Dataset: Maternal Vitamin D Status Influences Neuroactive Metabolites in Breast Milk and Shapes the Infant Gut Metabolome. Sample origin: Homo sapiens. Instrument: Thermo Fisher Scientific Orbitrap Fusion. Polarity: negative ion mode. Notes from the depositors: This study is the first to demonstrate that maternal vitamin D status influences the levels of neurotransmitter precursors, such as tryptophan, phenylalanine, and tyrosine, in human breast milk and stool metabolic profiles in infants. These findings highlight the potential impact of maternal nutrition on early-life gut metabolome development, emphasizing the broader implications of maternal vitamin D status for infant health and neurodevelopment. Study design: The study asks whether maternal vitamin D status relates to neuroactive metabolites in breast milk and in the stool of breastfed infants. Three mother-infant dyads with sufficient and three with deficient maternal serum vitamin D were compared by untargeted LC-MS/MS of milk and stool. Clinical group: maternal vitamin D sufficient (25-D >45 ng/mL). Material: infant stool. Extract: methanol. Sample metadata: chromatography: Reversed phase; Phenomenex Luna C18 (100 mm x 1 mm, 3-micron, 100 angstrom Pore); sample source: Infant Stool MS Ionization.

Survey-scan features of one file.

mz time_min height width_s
398.266 21.34 8.8e4 11
445.190 21.34 5.4e4 17
115.921 21.37 3.1e4 2
145.051 21.41 3.7e4 12
362.983 21.41 2.6e4 17
115.921 21.42 3.3e4 3
117.929 21.43 4.7e4 7
117.019 21.44 4.8e4 5
362.959 21.45 2.0e4 3
115.921 21.46 3.1e4 4
295.228 21.46 2.7e4 9
112.986 21.47 8.3e4 5
146.923 21.48 1.9e4 8
509.297 21.51 4.2e4 10
117.019 21.52 5.2e4 12
474.879 21.53 3.2e4 11
428.873 21.53 2.8e4 10
362.955 21.53 2.5e4 13
362.983 21.53 2.5e4 9
430.871 21.53 1.9e4 10
145.051 21.55 3.8e4 3
146.923 21.56 2.0e4 6
112.986 21.61 8.9e4 10
117.929 21.61 4.9e4 14
281.249 21.62 2.3e4 12
144.067 21.64 5.7e4 6
362.956 21.65 2.6e4 12
362.982 21.65 2.1e4 5
337.238 21.66 5.1e4 13
382.296 21.66 5.1e4 11
174.956 21.67 5.1e4 24
362.958 21.70 2.2e4 7
144.067 21.71 6.1e4 11
342.141 21.75 2.5e4 20
202.071 21.75 2.4e4 9
362.982 21.75 2.4e4 12
112.986 21.78 8.9e4 7
117.929 21.79 5.2e4 7
145.051 21.81 3.8e4 19
383.153 21.82 8.1e4 15
